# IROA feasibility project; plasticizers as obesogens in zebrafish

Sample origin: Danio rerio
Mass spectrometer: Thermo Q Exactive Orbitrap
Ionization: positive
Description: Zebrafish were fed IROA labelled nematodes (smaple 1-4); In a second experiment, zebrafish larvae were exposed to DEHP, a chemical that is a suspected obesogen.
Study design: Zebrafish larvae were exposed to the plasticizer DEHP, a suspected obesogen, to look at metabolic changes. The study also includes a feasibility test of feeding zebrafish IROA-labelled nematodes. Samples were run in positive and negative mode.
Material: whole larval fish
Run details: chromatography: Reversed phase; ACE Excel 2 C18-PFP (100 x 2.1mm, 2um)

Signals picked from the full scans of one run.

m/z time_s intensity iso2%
167.963 35 5.5e5 -
194.975 35 5.1e5 -
81.014 35 4.9e5 -
174.024 35 4.5e5 15
97.534 35 4.0e5 -
100.029 35 4.0e5 -
198.940 35 3.6e5 17
102.536 35 3.5e5 -
123.040 35 3.5e5 -
233.967 35 3.2e5 -
104.008 36 3.4e5 -
169.960 36 3.2e5 -
88.525 36 3.4e5 -
89.107 37 7.8e5 -
72.081 37 3.9e5 -
133.097 37 1.4e6 -
140.068 37 9.7e5 -
116.070 37 4.6e5 -
147.112 38 9.2e6 -
130.086 38 1.5e6 -
152.947 38 5.3e5 -
169.095 38 9.5e5 -
191.077 38 6.8e5 -
220.934 38 6.4e5 4
288.921 38 4.7e5 4
498.901 39 3.8e5 -
90.977 39 1.2e7 -
226.951 39 1.2e7 1
158.964 39 7.6e6 -
242.924 39 5.0e6 6
106.950 39 1.9e6 8
174.938 39 1.5e6 7
82.026 39 1.4e6 -
362.925 39 1.2e6 2
294.938 39 1.2e6 2
430.914 39 8.2e5 3
310.911 39 8.1e5 7
378.900 39 7.9e5 8
446.888 39 5.4e5 8
83.022 39 4.1e5 -
